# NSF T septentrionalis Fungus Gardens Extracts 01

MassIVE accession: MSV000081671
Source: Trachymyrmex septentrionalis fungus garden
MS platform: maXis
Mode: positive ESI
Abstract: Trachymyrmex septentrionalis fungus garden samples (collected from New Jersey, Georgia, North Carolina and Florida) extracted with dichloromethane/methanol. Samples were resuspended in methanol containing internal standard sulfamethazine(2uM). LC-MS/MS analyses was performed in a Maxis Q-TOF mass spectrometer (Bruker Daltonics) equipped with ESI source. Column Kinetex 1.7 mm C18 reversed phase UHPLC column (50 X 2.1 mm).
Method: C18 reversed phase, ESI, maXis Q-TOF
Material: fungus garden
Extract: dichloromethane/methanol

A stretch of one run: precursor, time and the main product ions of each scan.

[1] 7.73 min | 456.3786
strong (>30%): 454.4362 397.1968 354.3380 338.0813 304.1378 299.3089 298.3110 297.2615 264.2708 263.2637 236.1713 227.1464 214.0998 194.1312

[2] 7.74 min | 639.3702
strong (>30%): 639.3668 229.1779
medium (5-30%): 637.4008 412.2040 411.2000 309.2784 258.2017
weak (<5%): 509.2719 467.2128 343.2174 341.0777 254.8152 241.1665 238.1530

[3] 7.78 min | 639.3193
strong (>30%): 639.3141 611.3280 555.2580 411.1972 369.1780 181.0251
medium (5-30%): 583.2532 527.1831 467.2312 379.0963 377.0916 370.1834 356.2495 331.1377

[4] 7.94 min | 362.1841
strong (>30%): 362.1821 303.1125 285.0992 257.1220 248.1161
medium (5-30%): 360.3663 331.0820 312.1445 298.1583 286.1035 269.0901 268.3013 267.0922 207.0908

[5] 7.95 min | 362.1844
strong (>30%): 362.1881 360.3564 312.1418 303.1111 298.1643 285.1011
medium (5-30%): 341.3314 340.3148 321.1482 268.3064 248.1191 208.0819 185.0103 166.0424

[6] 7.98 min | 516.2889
strong (>30%): 434.2097
medium (5-30%): 516.2869 436.2194 435.2094 330.1506 283.2596
weak (<5%): 514.3829 437.2324 414.2621 365.3701 331.1489 329.1385 287.0692

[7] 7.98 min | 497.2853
strong (>30%): 497.2842
medium (5-30%): 458.1006 447.2215 410.3222 390.1998 380.3770 295.1814 287.1622 270.0984 247.2063 183.0703
weak (<5%): 495.2963 487.2664 173.1340

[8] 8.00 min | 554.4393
strong (>30%): 340.3193 283.2621
medium (5-30%): 554.4429 366.3337 341.3231
weak (<5%): 445.2686 389.2553 301.2896 300.2853 285.2848 284.2630 283.3401 282.2819 225.0492

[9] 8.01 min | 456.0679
strong (>30%): 289.0817 272.0556 207.0039
medium (5-30%): 312.9904 291.0862 290.0864 273.0591 256.0995 255.0934 208.0086 191.9927 182.0059 181.0009 179.9942

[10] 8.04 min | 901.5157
strong (>30%): 901.5126 629.3517 445.2424 401.2169 255.1589 229.1430 211.1335 173.0802
medium (5-30%): 673.3793 483.2965 439.2646 402.2190 357.1900 217.1072

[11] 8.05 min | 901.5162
strong (>30%): 901.5140 445.2426 401.2172 211.1319
medium (5-30%): 629.3468 483.2955 457.2791 439.2710 427.2313 402.2233 255.1586 229.1438 217.1057 173.0813

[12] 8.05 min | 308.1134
strong (>30%): 308.1154 167.9925
medium (5-30%): 306.2796 260.2418 245.2260 226.1660 202.0757 200.1533 199.0369 192.1856 190.0792 170.9905 168.9935 166.9975

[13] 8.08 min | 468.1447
strong (>30%): 468.1464 368.3508 364.0806 311.2933
medium (5-30%): 390.1002 369.3553 366.0798 365.0844 328.3190 312.2971 312.0501 287.1409 260.0182
weak (<5%): 209.0949

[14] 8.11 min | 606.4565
strong (>30%): 308.2685 307.2614
medium (5-30%): 283.2612
weak (<5%): 604.4568 573.2612 500.3091 465.3531 448.2025 317.2032 311.2994 309.2842 305.2480 267.2705 166.0928

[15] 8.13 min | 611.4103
strong (>30%): 611.4116
medium (5-30%): 284.2632 283.2643
weak (<5%): 609.3880 609.3414 514.3804 513.3707 457.3413 380.1821 335.2132 323.2203 318.1776 308.2746 259.2384

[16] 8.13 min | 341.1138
strong (>30%): 259.0360
medium (5-30%): 261.0354 260.0376 227.0609 226.0544 206.0988 175.1318
weak (<5%): 341.1155 300.2113 200.1111 176.1357

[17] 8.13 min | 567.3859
strong (>30%): 567.3856 368.3513
medium (5-30%): 369.3548 311.2944 283.2628
weak (<5%): 394.3649 370.3495 328.3259 312.2955 309.2678

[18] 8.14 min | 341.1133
strong (>30%): 259.0354
medium (5-30%): 261.0310 260.0365 226.0573
weak (<5%): 341.1129 227.0571 175.1366

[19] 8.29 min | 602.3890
strong (>30%): 586.3638 585.3601 413.2164
medium (5-30%): 510.3381 431.2285 422.2163 414.2204 357.1862 349.1813 309.2768 294.1272 239.1498 229.1441 211.1273

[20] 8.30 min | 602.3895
strong (>30%): 585.3611 413.2151
medium (5-30%): 587.3597 586.3682 498.1648 431.2210 414.2179 404.1129 240.1481 239.1445 230.1558 211.1326 185.0785 167.0771

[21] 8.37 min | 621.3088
strong (>30%): 621.3088
medium (5-30%): 565.2427 433.1518
weak (<5%): 567.2547 566.2502 451.2515 435.1626 434.1531 407.2468 317.1187 309.2741 284.1315 231.0809 209.1570

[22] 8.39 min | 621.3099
strong (>30%): 621.3054
medium (5-30%): 565.2494 433.1573 283.2600
weak (<5%): 614.3240 540.0279 479.0035 465.3108 434.1536 337.2049 313.2020 310.2220 282.2278 231.0832

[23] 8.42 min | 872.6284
strong (>30%): 309.2779
medium (5-30%): 868.4999 805.5541 659.2839 571.1614 504.3335 503.3267 502.3311 419.2521 310.2829 184.0718
weak (<5%): 852.6489 599.5010 223.1050

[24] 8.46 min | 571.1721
strong (>30%): 571.1705 569.5330 404.1858 399.0203
medium (5-30%): 551.5143 405.1816 400.0273 333.2488 331.3022 331.2183 317.2513 313.2028 239.2376 210.0623

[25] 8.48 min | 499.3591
strong (>30%): 499.3583
weak (<5%): 473.4205 343.1977 335.2141 287.0027 285.2682 283.2746 251.1382 249.1278 232.0775 231.1835 228.0852 209.1234 200.9821

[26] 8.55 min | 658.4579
strong (>30%): 658.4572
medium (5-30%): 656.5208 655.9301 312.2907
weak (<5%): 596.4424 577.3899 556.2181 481.3763 377.1762 310.2823 299.2592 289.1084 245.0907 228.1845

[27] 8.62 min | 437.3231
strong (>30%): 437.3221
medium (5-30%): 324.1745 211.1343
weak (<5%): 421.1969 400.3430 373.1088 368.2911 340.2449 332.0956 322.2168 255.2111 205.0519 191.1461 167.9915

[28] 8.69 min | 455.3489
strong (>30%): 455.3477
medium (5-30%): 452.4323 438.3405 437.3382 398.2720 383.2328 354.0369 345.2366 336.3219 225.1432 220.1709 211.1352 193.1535 192.1601

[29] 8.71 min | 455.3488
strong (>30%): 455.3455
medium (5-30%): 452.4290 437.3583 437.3394 415.2046 368.2221 356.1785 303.2670 286.2663 273.2379 226.2580 211.1354 205.1893 187.1522

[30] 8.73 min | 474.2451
strong (>30%): 474.2436 418.1798 191.1423
medium (5-30%): 420.1864 419.1876 309.2816 268.0791 225.1276 192.1455 173.1335
weak (<5%): 228.0454 211.1098 192.0938 175.1111

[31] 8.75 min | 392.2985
strong (>30%): 293.1934 275.1862 181.1053
medium (5-30%): 295.1895 294.1953 292.2633 285.1448 250.1649 220.1435 208.1144 196.1400 191.0907 168.0379 167.9966

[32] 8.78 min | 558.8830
strong (>30%): 312.2962 311.2945
medium (5-30%): 539.4669 525.2850
weak (<5%): 556.4097 529.2826 405.0100 377.2238 334.2242 283.2761 277.0999 249.2171 248.2474 237.0757

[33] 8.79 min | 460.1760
strong (>30%): 237.1276
medium (5-30%): 460.1801 404.1092 357.1144 356.1130 293.1913 238.1283 222.1033 215.1440 210.1375 209.1325
weak (<5%): 358.1131 300.0485 239.1392

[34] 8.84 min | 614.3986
strong (>30%): 295.2033 239.1423
medium (5-30%): 541.3129 400.2658 399.2688 393.0858 343.2067 340.2076 337.2169 307.1064 305.2001 302.0576 296.1985 285.1899

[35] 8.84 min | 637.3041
strong (>30%): 637.2997 581.2396 525.1835 393.0881
medium (5-30%): 583.2382 394.0863 349.2571 333.1982 324.3275 319.2403 310.3056 271.0564 235.1844 207.0825

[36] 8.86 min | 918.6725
strong (>30%): 311.2921
medium (5-30%): 918.6783 805.5623 312.3020
weak (<5%): 915.5679 804.5421 745.4681 677.9673 621.4948 575.5125 443.3784 392.3156 355.3160 313.2996

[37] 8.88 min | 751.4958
strong (>30%): 751.4975
medium (5-30%): 391.3065
weak (<5%): 691.8677 579.4260 510.1894 386.3261 385.3406 385.3148 363.2393 362.2755 336.1749 314.3089 221.1345 199.1509

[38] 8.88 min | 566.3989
strong (>30%): 399.2671 239.1420 191.1432
medium (5-30%): 546.3937 471.3256 415.2649 401.2748 400.2686 377.2030 309.3264 273.2298 240.1451 207.1212 192.1461

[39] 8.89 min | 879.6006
strong (>30%): 879.6016
medium (5-30%): 313.2979 312.2937 311.2915
weak (<5%): 877.5148 613.4838 599.5025 576.5018 503.3319 502.3305 314.3108 295.9775 283.0162 225.1161

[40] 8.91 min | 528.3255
strong (>30%): 251.1410 209.1334
medium (5-30%): 525.4287 525.3102 473.1959 355.2081 332.1379 298.0206 296.1948 289.1458 280.0590 252.1485 237.1294 185.0769

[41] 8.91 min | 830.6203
strong (>30%): 311.2942
medium (5-30%): 813.4945 575.5024 312.2956
weak (<5%): 828.6235 809.3038 576.4954 502.3241 221.1362

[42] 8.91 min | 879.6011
strong (>30%): 879.5972
medium (5-30%): 760.4838 603.5307 599.4840 503.3287 502.3271 445.2378 363.9432 347.2832 312.2948 311.2993 283.0222 281.9631 275.1473

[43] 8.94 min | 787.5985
strong (>30%): 311.2931 184.0730
medium (5-30%): 312.2962 186.0796 185.0755
weak (<5%): 783.5782 601.5132 576.4948 575.4997

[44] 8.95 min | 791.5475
strong (>30%): 791.5450
medium (5-30%): 577.5179 576.5123 575.5087 312.2958 311.2921 184.0724
weak (<5%): 745.4831 621.4687 578.5192 339.2947 222.0101 185.0724 184.1037

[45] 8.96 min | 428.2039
strong (>30%): 325.1409 324.1405 268.0758 221.1323
medium (5-30%): 428.2058 426.4161 372.1339 326.1370 301.1697 287.9846 269.1971 222.1397 197.1065 195.1200

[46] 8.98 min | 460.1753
strong (>30%): 404.1143 237.1265 189.1273
medium (5-30%): 460.1745 405.1141 238.1310
weak (<5%): 406.1137 348.0495 300.0495 279.1730 239.1344 223.1096 197.0945 190.1278

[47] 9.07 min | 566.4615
strong (>30%): 311.2942
medium (5-30%): 312.2983 191.1428
weak (<5%): 344.2115 343.2046 313.2981

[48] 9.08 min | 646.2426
strong (>30%): 438.1731
medium (5-30%): 646.2432 440.1766 439.1773 312.3263
weak (<5%): 643.4033 441.1790 338.3431 310.3093 266.0325

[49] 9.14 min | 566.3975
strong (>30%): 295.2055
medium (5-30%): 471.3376 471.3193 415.2604 343.2022 337.2162 311.2930 296.2130 283.2755 247.2017 239.1405 218.1619 217.1603
weak (<5%): 564.3597

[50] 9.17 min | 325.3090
strong (>30%): 284.2927
medium (5-30%): 285.2993 257.1728 186.1833
weak (<5%): 287.2911 286.9454 282.2792 256.2604 256.1739 242.2557 222.1348 196.2033 194.1910 166.9833

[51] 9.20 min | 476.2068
strong (>30%): 476.2030 421.1437 420.1397 316.0834 239.1487
medium (5-30%): 419.3184 378.0965 365.0825 364.3476 364.0823 338.3407 303.1913 253.1540 243.1308

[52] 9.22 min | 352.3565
strong (>30%): 352.3609 268.2618
medium (5-30%): 350.3374 312.3274 296.2943 282.2756 270.2781 269.2601 240.2366 226.2148 212.2003 201.9608 199.9634 169.1531

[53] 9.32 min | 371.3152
strong (>30%): 312.3280
medium (5-30%): 369.2033 368.2116 316.0864 314.3307 313.3261 297.1162 284.2091 256.1258 217.1151
weak (<5%): 331.2248

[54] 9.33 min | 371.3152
strong (>30%): 312.3284
medium (5-30%): 369.3123 369.2077 335.3299 313.3345 308.2592 299.0762 289.1584 285.1829 269.9752 269.2551 202.9716 200.1048 177.1665

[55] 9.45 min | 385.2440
strong (>30%): 273.1200
medium (5-30%): 385.2401 337.1879 326.3396 313.1364 310.0471 286.2486 275.1142 274.1184 273.2025 264.0626 252.0606 249.0052 213.1400

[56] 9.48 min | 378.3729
strong (>30%): 378.3704
medium (5-30%): 376.3640 298.3127 296.2945 294.2739 283.1929 279.2716 250.1573 238.1693 196.1738 195.1693 194.1911 193.0479 181.1538

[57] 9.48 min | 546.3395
strong (>30%): 206.0978 191.1438
medium (5-30%): 546.3334 527.1782 479.4501 377.1824 372.2134 371.2014 314.1591 251.0431 209.0010 207.1046 181.0078 175.1099

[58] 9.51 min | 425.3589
strong (>30%): 425.3613 316.0854 315.1895 314.1878
medium (5-30%): 423.3833 372.1442 370.2494 356.2245 355.2292 299.1628 260.0207 205.1587 191.1469 168.0040

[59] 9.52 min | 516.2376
strong (>30%): 412.1751 294.1942 293.1889 279.1729 251.0464 237.1287 209.1323
medium (5-30%): 516.2390 356.1145 350.2611 349.2536 300.0512 223.1108 222.1025

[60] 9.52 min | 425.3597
strong (>30%): 425.3560 423.3752 372.1467 370.2497 316.0801 314.1884 299.1666 258.1212 191.1452
medium (5-30%): 355.2280 311.2176 285.2585 260.0217 230.1233
